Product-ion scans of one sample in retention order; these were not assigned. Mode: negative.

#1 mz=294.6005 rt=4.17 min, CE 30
96.960 (int. 100)

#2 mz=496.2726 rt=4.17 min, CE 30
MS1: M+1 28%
496.079 (int. 1); 496.271 (int. 100); 496.420 (int. 1); 496.463 (int. 1)

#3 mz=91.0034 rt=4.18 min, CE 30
44.998 (int. 100)

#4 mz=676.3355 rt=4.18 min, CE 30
85.029 (int. 4); 113.024 (int. 16); 175.024 (int. 8); 501.320 (int. 100); 502.325 (int. 7); 603.167 (int. 2); 676.336 (int. 11)

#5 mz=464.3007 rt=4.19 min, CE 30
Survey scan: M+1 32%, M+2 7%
74.025 (int. 7); 464.300 (int. 100)

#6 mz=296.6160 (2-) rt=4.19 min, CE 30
96.960 (int. 2); 298.117 (int. 100); 298.616 (int. 26); 299.118 (int. 4)

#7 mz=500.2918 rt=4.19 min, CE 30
499.291 (int. 20); 500.091 (int. 1); 500.287 (int. 100); 500.483 (int. 1)

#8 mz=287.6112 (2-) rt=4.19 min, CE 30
74.024 (int. 1); 79.957 (int. 1); 80.965 (int. 3); 96.960 (int. 17); 241.082 (int. 1); 287.611 (int. 100); 477.250 (int. 1); 478.262 (int. 17); 479.265 (int. 4); 480.270 (int. 1); 493.247 (int. 2); 494.253 (int. 1)

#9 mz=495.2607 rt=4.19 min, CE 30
54.918 (int. 1); 55.030 (int. 4); 80.965 (int. 1); 297.119 (int. 1); 495.259 (int. 100)

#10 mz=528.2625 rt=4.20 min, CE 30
96.960 (int. 1); 122.975 (int. 1); 296.110 (int. 1); 297.118 (int. 1); 528.262 (int. 100)

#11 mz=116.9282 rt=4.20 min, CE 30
73.029 (int. 8); 99.008 (int. 1); 99.926 (int. 2); 116.928 (int. 100)

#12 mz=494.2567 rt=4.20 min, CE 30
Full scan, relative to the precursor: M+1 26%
54.918 (int. 4); 494.256 (int. 100)

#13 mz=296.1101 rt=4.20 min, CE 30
54.380 (int. 3); 74.156 (int. 5); 79.931 (int. 3); 96.960 (int. 100); 227.308 (int. 5); 296.110 (int. 42)

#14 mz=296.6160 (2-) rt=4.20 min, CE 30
96.960 (int. 9); 98.956 (int. 4); 298.117 (int. 100); 298.616 (int. 22); 496.274 (int. 5); 497.274 (int. 2); 498.273 (int. 8)

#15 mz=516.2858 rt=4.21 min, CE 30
57.477 (int. 23); 57.589 (int. 100); 129.565 (int. 3); 129.576 (int. 4); 163.489 (int. 2); 166.022 (int. 3); 259.075 (int. 3); 296.618 (int. 3); 471.173 (int. 2)

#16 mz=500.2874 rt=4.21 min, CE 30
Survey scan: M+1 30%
499.291 (int. 28); 500.094 (int. 1); 500.289 (int. 100); 500.484 (int. 1)

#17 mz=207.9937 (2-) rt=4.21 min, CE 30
79.957 (int. 100); 80.965 (int. 6); 96.960 (int. 3); 121.029 (int. 12); 168.015 (int. 89); 168.517 (int. 14); 199.006 (int. 6); 200.986 (int. 17); 207.994 (int. 55); 215.001 (int. 5); 256.074 (int. 11); 335.024 (int. 5); 336.030 (int. 50); 337.032 (int. 9)

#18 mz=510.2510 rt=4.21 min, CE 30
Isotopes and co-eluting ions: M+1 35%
56.696 (int. 4); 510.251 (int. 100)

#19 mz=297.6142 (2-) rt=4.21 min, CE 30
96.960 (int. 9); 297.616 (int. 100); 496.273 (int. 3); 497.275 (int. 6); 498.274 (int. 2)

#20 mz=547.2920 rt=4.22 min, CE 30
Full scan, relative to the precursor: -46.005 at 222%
60.812 (int. 4); 547.293 (int. 100)

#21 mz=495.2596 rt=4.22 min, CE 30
54.918 (int. 1); 55.030 (int. 4); 80.965 (int. 1); 495.260 (int. 100)

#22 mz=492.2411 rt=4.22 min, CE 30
320.185 (int. 1); 412.177 (int. 1); 462.284 (int. 2); 492.239 (int. 100)

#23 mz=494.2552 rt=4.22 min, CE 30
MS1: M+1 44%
54.918 (int. 4); 494.255 (int. 100)

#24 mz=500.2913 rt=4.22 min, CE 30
55.589 (int. 3); 55.700 (int. 11); 80.965 (int. 1); 500.290 (int. 100)

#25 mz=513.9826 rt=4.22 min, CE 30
513.272 (int. 1); 514.080 (int. 1); 514.282 (int. 100); 514.482 (int. 1)

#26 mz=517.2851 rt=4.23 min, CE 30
516.285 (int. 31); 517.082 (int. 1); 517.123 (int. 1); 517.285 (int. 100); 517.489 (int. 1)

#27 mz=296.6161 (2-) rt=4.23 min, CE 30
96.960 (int. 9); 98.956 (int. 4); 298.117 (int. 100); 298.616 (int. 24); 496.274 (int. 5); 497.277 (int. 2); 498.275 (int. 8)

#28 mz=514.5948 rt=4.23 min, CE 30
514.080 (int. 1); 514.282 (int. 100); 514.443 (int. 1); 514.483 (int. 1)

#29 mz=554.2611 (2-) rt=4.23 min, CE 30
514.283 (int. 100); 515.286 (int. 24)

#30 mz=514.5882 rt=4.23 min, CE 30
514.080 (int. 1); 514.282 (int. 100); 514.443 (int. 1); 514.483 (int. 1)

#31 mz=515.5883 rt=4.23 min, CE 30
514.282 (int. 1); 515.086 (int. 1); 515.286 (int. 100); 515.488 (int. 1)

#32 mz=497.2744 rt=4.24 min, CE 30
496.272 (int. 36); 497.082 (int. 1); 497.275 (int. 100); 497.466 (int. 1)

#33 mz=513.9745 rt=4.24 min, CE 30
513.272 (int. 1); 514.080 (int. 1); 514.283 (int. 100); 514.443 (int. 1)

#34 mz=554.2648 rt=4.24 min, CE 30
514.283 (int. 100); 515.286 (int. 19)

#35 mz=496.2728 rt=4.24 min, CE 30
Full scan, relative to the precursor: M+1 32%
495.260 (int. 1); 496.080 (int. 1); 496.119 (int. 1); 496.272 (int. 100); 496.420 (int. 1); 496.463 (int. 1)

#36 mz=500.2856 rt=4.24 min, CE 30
499.291 (int. 20); 500.094 (int. 1); 500.289 (int. 100); 500.484 (int. 1)

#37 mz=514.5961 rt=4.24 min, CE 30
514.080 (int. 1); 514.282 (int. 100); 514.443 (int. 1); 514.484 (int. 1)

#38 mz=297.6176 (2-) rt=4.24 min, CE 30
96.960 (int. 7); 297.616 (int. 100); 496.273 (int. 3); 497.275 (int. 7); 498.274 (int. 2)

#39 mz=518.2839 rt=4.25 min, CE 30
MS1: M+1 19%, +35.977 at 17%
517.286 (int. 40); 518.081 (int. 1); 518.286 (int. 100); 518.492 (int. 1)

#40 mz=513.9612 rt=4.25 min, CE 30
57.144 (int. 100)

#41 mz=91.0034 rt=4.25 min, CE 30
44.998 (int. 100)

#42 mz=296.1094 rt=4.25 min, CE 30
82.879 (int. 2); 96.960 (int. 100); 296.110 (int. 46)

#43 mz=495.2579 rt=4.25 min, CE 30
54.918 (int. 1); 55.030 (int. 4); 495.260 (int. 100)

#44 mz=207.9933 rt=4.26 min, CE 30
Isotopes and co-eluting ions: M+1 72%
79.957 (int. 100); 80.965 (int. 6); 96.960 (int. 4); 121.029 (int. 20); 168.015 (int. 77); 199.007 (int. 5); 200.986 (int. 16); 207.994 (int. 28)

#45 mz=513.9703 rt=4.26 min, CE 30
57.144 (int. 100)

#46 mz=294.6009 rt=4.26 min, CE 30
96.960 (int. 100)

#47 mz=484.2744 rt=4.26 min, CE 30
53.809 (int. 4); 96.960 (int. 6); 484.274 (int. 100)

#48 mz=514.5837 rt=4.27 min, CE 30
57.144 (int. 100)

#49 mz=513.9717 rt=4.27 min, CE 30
57.144 (int. 100)

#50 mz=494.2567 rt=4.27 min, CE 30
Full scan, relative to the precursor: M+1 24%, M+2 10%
54.915 (int. 1); 54.918 (int. 4); 494.256 (int. 100)

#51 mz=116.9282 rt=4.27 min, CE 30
73.029 (int. 7); 99.009 (int. 1); 99.926 (int. 2); 116.928 (int. 100)

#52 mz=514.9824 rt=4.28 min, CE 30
514.080 (int. 1); 514.282 (int. 100); 514.443 (int. 1); 514.483 (int. 1); 515.286 (int. 23)

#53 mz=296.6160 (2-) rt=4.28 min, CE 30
96.960 (int. 35); 296.616 (int. 98); 298.117 (int. 100); 496.272 (int. 12); 497.274 (int. 29); 498.274 (int. 10)

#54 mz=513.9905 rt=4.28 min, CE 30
57.144 (int. 100)

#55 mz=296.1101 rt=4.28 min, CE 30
55.142 (int. 3); 74.156 (int. 3); 96.960 (int. 100); 296.110 (int. 39)

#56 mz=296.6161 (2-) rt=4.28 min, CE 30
96.960 (int. 9); 98.956 (int. 5); 298.117 (int. 100); 298.616 (int. 23); 496.272 (int. 5); 498.273 (int. 8)

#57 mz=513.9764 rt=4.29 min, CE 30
57.144 (int. 100)

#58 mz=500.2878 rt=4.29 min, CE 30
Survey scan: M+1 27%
55.478 (int. 1); 55.589 (int. 3); 500.289 (int. 100)

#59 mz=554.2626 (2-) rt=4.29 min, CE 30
514.283 (int. 100); 515.286 (int. 22)

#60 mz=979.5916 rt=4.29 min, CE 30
514.283 (int. 100); 515.286 (int. 8)

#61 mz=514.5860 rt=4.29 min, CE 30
57.144 (int. 100)

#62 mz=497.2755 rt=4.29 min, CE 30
496.272 (int. 29); 497.082 (int. 1); 497.275 (int. 100); 497.467 (int. 1)

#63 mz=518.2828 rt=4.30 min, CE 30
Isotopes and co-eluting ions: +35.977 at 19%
517.286 (int. 37); 518.081 (int. 1); 518.287 (int. 100); 518.492 (int. 1)

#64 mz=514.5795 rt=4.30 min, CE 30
514.081 (int. 1); 514.124 (int. 1); 514.282 (int. 100); 514.444 (int. 1); 514.484 (int. 1)

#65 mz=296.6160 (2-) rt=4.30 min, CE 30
96.960 (int. 29); 296.616 (int. 100); 298.117 (int. 77); 496.273 (int. 11); 497.274 (int. 23); 498.271 (int. 6)

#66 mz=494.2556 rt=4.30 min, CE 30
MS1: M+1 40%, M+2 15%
54.915 (int. 1); 54.918 (int. 4); 494.256 (int. 100)

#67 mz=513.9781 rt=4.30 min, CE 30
57.144 (int. 100)

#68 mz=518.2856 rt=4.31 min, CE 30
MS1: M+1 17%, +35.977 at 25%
517.286 (int. 34); 518.081 (int. 1); 518.286 (int. 100); 518.492 (int. 1)

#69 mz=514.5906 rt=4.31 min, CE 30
57.144 (int. 100)

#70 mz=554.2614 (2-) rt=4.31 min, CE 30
296.616 (int. 4); 514.283 (int. 100); 515.286 (int. 22)

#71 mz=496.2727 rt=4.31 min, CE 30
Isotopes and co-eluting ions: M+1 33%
495.261 (int. 1); 496.080 (int. 1); 496.119 (int. 1); 496.271 (int. 100); 496.462 (int. 1)

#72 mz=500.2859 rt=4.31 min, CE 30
499.291 (int. 18); 500.093 (int. 1); 500.289 (int. 100); 500.484 (int. 1)

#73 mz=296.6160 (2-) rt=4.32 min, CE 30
96.960 (int. 9); 98.956 (int. 4); 298.117 (int. 100); 298.616 (int. 25); 496.271 (int. 4); 497.274 (int. 2); 498.275 (int. 9)

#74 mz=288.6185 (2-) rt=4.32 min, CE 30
80.965 (int. 1); 96.960 (int. 4); 288.618 (int. 100); 478.260 (int. 1); 479.265 (int. 2); 480.272 (int. 2); 481.282 (int. 1)

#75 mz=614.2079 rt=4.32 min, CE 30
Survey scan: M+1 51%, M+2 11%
116.928 (int. 70); 117.928 (int. 26); 164.895 (int. 22); 166.891 (int. 11); 512.267 (int. 61); 513.271 (int. 96); 514.271 (int. 100); 515.220 (int. 13); 516.227 (int. 14); 570.203 (int. 24); 579.190 (int. 56); 580.188 (int. 93); 597.200 (int. 23); 598.198 (int. 34)

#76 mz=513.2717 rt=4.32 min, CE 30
56.920 (int. 2); 57.031 (int. 4); 64.051 (int. 1); 114.111 (int. 1); 122.976 (int. 1); 124.007 (int. 2); 513.271 (int. 100)

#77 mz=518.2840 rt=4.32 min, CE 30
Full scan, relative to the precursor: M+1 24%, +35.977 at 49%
517.286 (int. 27); 518.082 (int. 1); 518.286 (int. 100); 518.493 (int. 1)

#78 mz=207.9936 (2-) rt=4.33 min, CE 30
79.957 (int. 100); 80.965 (int. 5); 96.960 (int. 2); 121.029 (int. 12); 168.015 (int. 94); 168.517 (int. 14); 199.007 (int. 5); 200.986 (int. 16); 207.994 (int. 59); 215.001 (int. 5); 256.074 (int. 11); 335.022 (int. 4); 336.030 (int. 54); 337.033 (int. 9)

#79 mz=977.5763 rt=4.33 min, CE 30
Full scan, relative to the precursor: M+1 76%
514.283 (int. 100); 515.286 (int. 5)

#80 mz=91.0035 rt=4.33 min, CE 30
44.998 (int. 100)

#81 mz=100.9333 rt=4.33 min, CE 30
57.034 (int. 1); 59.014 (int. 1); 73.029 (int. 3); 100.933 (int. 100)

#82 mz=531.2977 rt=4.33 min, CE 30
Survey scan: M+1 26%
59.034 (int. 4); 171.006 (int. 1); 297.119 (int. 1); 339.172 (int. 1); 514.283 (int. 1); 531.298 (int. 100)

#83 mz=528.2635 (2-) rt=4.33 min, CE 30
295.608 (int. 2); 296.616 (int. 100); 297.118 (int. 20); 297.617 (int. 2); 528.267 (int. 32)

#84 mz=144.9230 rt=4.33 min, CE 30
100.933 (int. 100); 101.933 (int. 2)

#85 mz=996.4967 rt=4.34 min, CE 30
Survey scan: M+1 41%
514.282 (int. 100); 515.286 (int. 5)

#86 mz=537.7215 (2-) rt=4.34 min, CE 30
296.110 (int. 2); 296.616 (int. 100); 297.118 (int. 23); 297.616 (int. 2); 481.207 (int. 7); 514.283 (int. 15); 515.286 (int. 3)

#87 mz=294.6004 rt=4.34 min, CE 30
79.957 (int. 3); 96.960 (int. 100)

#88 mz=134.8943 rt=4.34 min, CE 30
134.867 (int. 4); 134.894 (int. 100); 134.922 (int. 1)

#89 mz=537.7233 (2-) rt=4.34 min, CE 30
113.024 (int. 2); 295.609 (int. 2); 296.616 (int. 100); 297.118 (int. 24); 481.207 (int. 6); 514.283 (int. 16); 515.286 (int. 3)

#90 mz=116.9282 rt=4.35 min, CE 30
73.029 (int. 3); 99.926 (int. 2); 116.928 (int. 100)

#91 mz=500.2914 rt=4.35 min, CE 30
297.118 (int. 1); 500.289 (int. 100)

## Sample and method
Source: Mus musculus
Mass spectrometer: Thermo Orbitrap Exploris 120
Study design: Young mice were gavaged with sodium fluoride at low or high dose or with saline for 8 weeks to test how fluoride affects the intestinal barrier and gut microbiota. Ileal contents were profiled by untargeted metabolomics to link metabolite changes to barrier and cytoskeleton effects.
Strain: C57BL/6J
Extract: 80% methanol-water
Dose: 12 mg/kg
Treatment: sodium fluoride (gavage)
Material: ileal contents
Time: 8 weeks
Dataset: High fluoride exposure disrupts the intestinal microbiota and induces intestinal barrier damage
